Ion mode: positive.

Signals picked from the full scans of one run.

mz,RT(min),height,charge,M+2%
109.106,14.16,6.1e0,-,-
537.198,14.17,3.3e1,1,-
333.153,14.17,2.5e1,-,-
142.992,14.17,1.5e1,-,-
512.242,14.17,1.5e1,-,-
658.493,14.17,1.2e1,-,-
449.261,14.18,2.3e1,-,-
614.492,14.18,1.9e1,-,-
271.099,14.19,4.9e1,-,-
243.886,14.19,4.4e1,-,-
290.613,14.19,3.6e1,-,-
270.605,14.19,2.6e1,-,-
487.386,14.20,1.5e1,-,-
384.202,14.20,7.1e0,-,-
115.964,14.21,2.2e1,-,-
140.961,14.21,1.0e1,-,-
101.010,14.21,1.0e1,-,-
512.748,14.21,6.1e0,-,-
687.110,14.22,1.7e1,-,-
466.441,14.22,1.2e1,-,-
534.536,14.22,6.5e0,-,-
606.582,14.22,6.1e0,-,-
100.013,14.22,2.2e1,-,-
506.255,14.22,2.2e1,-,-
452.384,14.22,1.3e1,-,-
579.193,14.22,1.1e1,-,-
161.976,14.22,8.1e0,-,-
186.982,14.23,4.8e1,-,-
531.397,14.23,3.1e1,-,-
101.073,14.23,2.4e1,-,-
165.989,14.23,1.6e1,-,-
543.195,14.23,1.1e1,-,-
526.445,14.26,2.3e1,-,-
183.967,14.26,9.1e0,-,-
140.999,14.27,4.4e1,-,-
102.132,14.27,1.1e1,-,-
536.519,14.27,8.1e0,-,-
302.978,14.28,3.0e1,-,-
484.285,14.28,1.2e1,-,-
140.952,14.28,6.1e0,-,-
965.552,14.29,2.5e1,-,-
158.966,14.29,1.6e1,-,-
599.419,14.29,1.1e1,-,-
114.017,14.29,9.1e0,-,-
639.121,14.30,3.7e1,1,45
223.992,14.30,3.3e1,-,-
685.128,14.30,1.6e1,-,-
102.128,14.30,8.1e0,-,-
140.996,14.31,4.7e1,-,-
633.407,14.31,1.6e1,-,-
617.435,14.31,1.3e1,-,-
292.110,14.31,7.1e0,-,-
271.101,14.32,3.6e1,-,-
286.911,14.32,1.0e1,-,-
478.429,14.32,9.1e0,-,-
115.965,14.33,2.5e1,-,-
352.324,14.33,1.7e1,-,-
438.387,14.33,1.1e1,-,-
687.144,14.33,1.1e1,-,-
433.247,14.33,1.0e1,-,-
102.128,14.33,8.1e0,-,-
702.556,14.33,7.1e0,-,-
145.961,14.33,2.7e1,-,-
113.017,14.34,3.3e1,-,-
314.281,14.34,2.5e1,-,-
284.911,14.34,2.4e1,-,-
100.012,14.34,2.2e1,-,-
512.229,14.34,1.5e1,-,-
128.954,14.34,9.1e0,-,-
596.614,14.34,7.1e0,-,-
224.992,14.35,1.0e1,-,-
115.968,14.36,2.5e1,-,-
243.886,14.37,4.9e1,-,-
302.985,14.37,3.5e1,-,-
138.977,14.37,1.6e1,-,-
319.566,14.37,8.1e0,-,-
110.018,14.38,2.8e1,-,-
158.965,14.38,1.5e1,-,-
114.016,14.38,1.0e1,-,-
452.410,14.38,9.6e0,-,-
149.022,14.38,7.1e0,-,-
284.917,14.39,2.7e1,-,-
467.277,14.40,4.1e1,-,-
290.615,14.40,3.9e1,-,-
967.569,14.40,1.9e1,-,-
144.989,14.40,1.4e1,-,-
292.613,14.40,7.2e0,-,-
683.144,14.40,5.1e0,-,-
302.980,14.41,3.7e1,-,-
485.292,14.41,3.1e1,1,-
137.970,14.41,1.5e1,-,-
507.269,14.42,3.5e1,-,-
156.988,14.42,8.8e0,-,-
492.447,14.42,6.1e0,-,-
543.205,14.43,2.0e1,-,-
578.193,14.44,2.8e1,-,-
399.311,14.44,1.6e1,-,-
102.128,14.44,1.0e1,-,-
531.378,14.44,1.0e1,-,-
570.476,14.44,5.3e0,-,-
271.101,14.45,4.5e1,-,-
165.988,14.46,1.6e1,-,-
352.330,14.46,1.4e1,-,-
968.569,14.46,1.0e1,-,-
112.966,14.46,8.1e0,-,-
468.487,14.46,7.1e0,-,-
536.193,14.47,2.2e1,-,-
142.991,14.47,2.0e1,-,-
114.015,14.47,1.1e1,-,-
508.270,14.48,8.1e0,-,-
554.564,14.48,7.1e0,-,-
452.394,14.49,1.4e1,-,-
367.194,14.49,2.9e1,-,-
492.463,14.49,1.3e1,-,-
286.915,14.49,1.0e1,-,-
186.978,14.50,4.4e1,-,-
113.963,14.50,1.4e1,-,-
140.996,14.51,4.9e1,-,-
449.269,14.51,3.9e1,-,-
483.276,14.51,3.7e1,-,-
101.074,14.51,2.7e1,-,-
965.541,14.51,1.8e1,-,-
284.913,14.52,2.7e1,-,-
967.571,14.52,1.9e1,-,-
538.201,14.52,1.7e1,-,-
687.131,14.52,1.2e1,-,-
1023.461,14.52,1.0e1,-,-
628.553,14.52,9.1e0,-,-
144.984,14.53,1.8e1,-,-
101.509,14.53,1.2e1,-,-
146.976,14.53,1.0e1,-,-
511.235,14.54,1.3e1,-,-
182.193,14.54,6.1e0,-,-
284.913,14.55,2.7e1,-,-
478.457,14.55,9.1e0,-,-
128.951,14.55,8.1e0,-,-
610.650,14.55,7.1e0,-,-
506.254,14.55,2.0e1,-,-
110.021,14.56,2.9e1,-,-
245.884,14.56,2.2e1,-,-
469.114,14.56,5.7e0,-,-
543.201,14.57,2.7e1,-,-
269.098,14.57,1.2e1,-,-
564.552,14.58,8.1e0,-,-
313.910,14.59,1.3e1,-,-
453.776,14.59,1.2e1,-,-
544.213,14.59,8.1e0,-,-
140.998,14.60,4.0e1,-,-
302.980,14.60,2.8e1,-,-
300.976,14.60,9.9e0,-,-
113.017,14.60,3.5e1,-,-
467.284,14.60,3.4e1,-,-
507.266,14.60,2.9e1,-,-
284.917,14.60,2.8e1,-,-
584.480,14.60,1.7e1,-,-
183.966,14.60,1.4e1,-,-
534.521,14.61,8.1e0,-,-
100.961,14.61,8.1e0,-,-
124.966,14.61,7.2e0,-,-
154.972,14.62,1.1e1,-,-
243.889,14.63,4.6e1,-,-
483.270,14.63,3.1e1,-,-
581.266,14.63,8.4e0,-,-
491.267,14.63,5.1e0,-,-
257.273,14.64,4.1e1,-,-
388.143,14.64,3.8e1,-,-
682.372,14.64,3.2e1,1,-
660.289,14.64,2.8e1,-,-
314.284,14.64,2.6e1,-,-
668.352,14.64,2.6e1,-,-
506.263,14.64,2.1e1,-,-
588.246,14.64,2.0e1,-,-
655.345,14.65,4.5e1,1,-
367.629,14.65,4.0e1,-,-
508.497,14.65,1.4e1,-,-
540.188,14.65,2.4e1,-,-
389.138,14.65,2.2e1,-,-
725.380,14.65,1.6e1,-,-
409.157,14.65,1.3e1,-,-
737.372,14.66,4.8e1,-,-
537.194,14.66,2.2e1,-,-
543.205,14.66,2.1e1,-,-
389.632,14.66,1.2e1,-,-
697.328,14.66,8.1e0,-,-
636.302,14.67,4.4e1,-,-
145.955,14.67,2.7e1,-,-
433.239,14.67,1.2e1,-,-
153.962,14.67,7.1e0,-,-
269.099,14.68,9.1e0,-,-
408.650,14.69,1.2e1,-,-
484.480,14.69,7.1e0,-,-
546.498,14.69,6.1e0,-,-
545.402,14.70,1.5e1,-,-
468.286,14.70,8.1e0,-,-
271.102,14.71,2.9e1,2,-
485.290,14.71,2.4e1,-,-
337.276,14.71,1.5e1,-,-
529.392,14.71,1.0e1,-,-
140.958,14.71,6.4e0,-,-
102.127,14.71,1.1e1,-,-
142.993,14.72,2.9e1,-,-
113.967,14.72,1.7e1,-,-
101.010,14.72,1.2e1,-,-
182.964,14.73,4.9e1,-,-
270.600,14.73,1.5e1,-,-
128.957,14.73,8.1e0,-,-
354.342,14.74,2.7e1,-,-
492.458,14.74,1.2e1,-,-
684.131,14.74,1.0e1,-,-
271.095,14.75,3.3e1,-,-
540.439,14.75,1.5e1,-,-
241.890,14.76,2.6e1,-,-
449.262,14.76,2.6e1,-,-
141.986,14.76,4.4e1,-,-
433.246,14.76,1.6e1,-,-
453.793,14.76,1.1e1,-,-
659.276,14.76,8.1e0,-,-
284.919,14.77,3.1e1,-,-
337.285,14.77,2.4e1,-,-
138.980,14.77,1.6e1,-,-
685.125,14.77,1.3e1,-,-
574.548,14.77,9.1e0,-,-
125.975,14.77,8.9e0,-,-
354.929,14.77,6.4e0,-,-
314.278,14.78,1.9e1,-,-
543.194,14.79,2.1e1,-,-
537.190,14.79,1.8e1,-,-
540.204,14.80,2.3e1,-,-
291.618,14.80,1.9e1,-,-
178.993,14.80,8.1e0,-,-
352.185,14.81,3.0e1,-,-
244.887,14.81,1.9e1,-,-
510.508,14.81,1.5e1,-,-
183.966,14.81,1.2e1,-,-
548.510,14.81,1.1e1,-,-
507.487,14.81,1.0e1,-,-
240.887,14.81,8.1e0,-,-
186.986,14.82,3.7e1,-,-
241.887,14.82,3.5e1,-,-
534.507,14.84,1.8e1,-,-
146.985,14.84,1.2e1,-,-
604.578,14.84,1.0e1,-,-
549.512,14.84,6.0e0,-,-
142.993,14.85,2.3e1,-,-
313.905,14.86,1.3e1,-,-
100.959,14.86,1.3e1,-,-
622.634,14.86,9.1e0,-,-
223.993,14.87,4.5e1,-,-
620.623,14.87,1.2e1,1,-
466.262,14.87,3.6e1,-,-
630.579,14.87,8.1e0,-,-
117.962,14.88,1.5e1,-,-
101.508,14.90,2.4e1,-,-
240.891,14.90,1.1e1,-,-
269.098,14.90,6.1e0,-,-
270.097,14.91,2.5e1,2,-
485.301,14.91,2.3e1,-,-
540.536,14.91,1.0e1,-,-
604.600,14.92,1.1e1,-,-
285.915,14.92,1.1e1,-,-
138.974,14.93,2.1e1,-,-
537.190,14.93,1.7e1,-,-
578.566,14.93,1.3e1,-,-
103.957,14.93,1.0e1,-,-
483.259,14.93,9.1e0,-,-
582.593,14.93,8.6e0,-,-
685.126,14.93,8.1e0,-,-
508.496,14.93,2.1e1,-,-
594.593,14.93,1.7e1,-,-
101.008,14.93,1.7e1,-,-
314.277,14.93,1.7e1,-,-
536.529,14.93,1.7e1,-,-
146.978,14.93,1.5e1,-,-
641.113,14.93,1.3e1,-,-
494.826,14.94,1.9e1,-,-
156.994,14.95,1.8e1,-,-
448.249,14.95,1.4e1,-,-
512.515,14.95,1.2e1,-,-
102.131,14.95,1.1e1,-,-
610.636,14.95,1.1e1,-,-
178.998,14.95,1.0e1,-,-
526.437,14.95,8.1e0,-,-
245.884,14.96,4.5e1,-,-
562.538,14.96,2.5e1,-,-
544.491,14.96,7.1e0,-,-
114.021,14.97,1.7e1,-,-
169.983,14.97,7.1e0,-,-
335.166,14.98,2.1e1,-,-
485.281,14.98,2.1e1,-,-
510.503,14.98,1.9e1,1,-
454.423,14.98,1.8e1,-,-
524.523,14.98,1.8e1,-,-
453.786,14.99,2.5e1,-,-
636.635,14.99,1.4e1,-,-
545.388,14.99,9.3e0,-,-
536.509,15.00,2.0e1,-,-
183.960,15.00,1.1e1,-,-
538.548,15.01,2.0e1,-,-
560.510,15.01,1.3e1,-,-
145.957,15.02,4.2e1,-,-
336.332,15.02,4.1e1,-,-
241.891,15.03,2.9e1,-,-
554.557,15.03,2.1e1,-,-
552.552,15.03,1.9e1,-,-
102.506,15.03,1.3e1,-,-
548.529,15.04,1.8e1,-,-
125.971,15.04,1.0e1,-,-
131.533,15.04,8.1e0,-,-
111.452,15.04,5.4e0,-,-
286.917,15.05,3.0e1,-,-
313.907,15.05,2.3e1,-,-
302.979,15.05,1.7e1,-,-
113.961,15.05,1.7e1,-,-
112.086,15.05,1.0e1,-,-
313.915,15.06,2.8e1,-,-
592.587,15.06,1.7e1,-,-
498.506,15.06,1.5e1,-,-
596.613,15.06,1.3e1,-,-
166.989,15.06,1.0e1,-,-
112.971,15.07,1.7e1,-,-
566.576,15.07,1.6e1,-,-
102.128,15.07,1.4e1,-,-
124.967,15.07,1.1e1,-,-
138.978,15.08,4.5e1,-,-
137.967,15.08,2.0e1,-,-
588.561,15.08,1.6e1,-,-
579.568,15.08,8.8e0,-,-
527.537,15.08,6.1e0,-,-
165.992,15.09,4.5e1,-,-
141.960,15.09,4.1e1,-,-
541.201,15.09,3.4e1,-,-
550.538,15.09,2.2e1,-,-
285.918,15.09,1.2e1,-,-
201.991,15.09,6.7e0,-,-
506.459,15.09,1.8e1,-,-
125.977,15.09,1.7e1,-,-
457.346,15.09,1.2e1,-,-
447.250,15.10,2.2e1,-,-
546.499,15.10,1.7e1,-,-
507.520,15.10,1.3e1,-,-
354.936,15.10,9.1e0,-,-
480.463,15.11,1.9e1,-,-
100.957,15.11,1.8e1,-,-
700.659,15.11,8.1e0,-,-
105.954,15.12,1.0e1,-,-
534.510,15.13,3.1e1,-,-
494.812,15.13,2.4e1,-,-
522.499,15.13,2.0e1,-,-
137.964,15.13,1.8e1,-,-
154.967,15.13,1.7e1,-,-
282.927,15.13,1.4e1,-,-
567.575,15.13,9.1e0,-,-
690.683,15.14,1.0e1,-,-
453.791,15.15,3.0e1,-,-
113.966,15.15,2.8e1,-,-
114.018,15.15,2.8e1,-,-
113.519,15.15,2.3e1,-,-
614.577,15.15,1.4e1,-,-
112.473,15.15,6.1e0,-,-
552.555,15.15,2.3e1,-,-
117.959,15.15,2.2e1,-,-
620.619,15.15,1.9e1,-,-
673.650,15.15,1.2e1,-,-
560.529,15.15,1.2e1,-,-
101.968,15.15,1.1e1,-,-
315.909,15.15,9.1e0,-,-
183.968,15.16,1.7e1,-,-
449.283,15.16,1.7e1,-,-
485.298,15.16,1.5e1,-,-
207.023,15.16,1.2e1,-,-
598.475,15.16,1.0e1,-,-
391.294,15.16,8.1e0,-,-
504.459,15.17,1.1e1,-,-
240.887,15.17,1.1e1,-,-
101.011,15.18,4.6e1,-,-
532.477,15.18,1.3e1,-,-
163.996,15.18,9.1e0,-,-
597.603,15.18,7.6e0,-,-
592.570,15.19,1.9e1,-,-
111.282,15.19,1.5e1,-,-
633.640,15.19,8.9e0,-,-
112.410,15.19,8.1e0,-,-
538.528,15.20,3.0e1,-,-
600.554,15.20,1.2e1,-,-
125.971,15.20,1.2e1,-,-
676.655,15.20,1.1e1,-,-
145.956,15.20,4.2e1,-,-
552.544,15.20,3.0e1,-,-
302.898,15.20,2.4e1,-,-
465.273,15.20,1.7e1,-,-
508.291,15.20,1.3e1,-,-
354.933,15.20,1.3e1,-,-
339.342,15.20,1.1e1,-,-
602.569,15.21,1.6e1,-,-
240.883,15.21,9.9e0,-,-
304.902,15.22,8.1e0,-,-
101.509,15.23,4.0e1,-,-
534.509,15.23,2.5e1,-,-
510.504,15.23,2.4e1,-,-
551.536,15.23,1.7e1,-,-
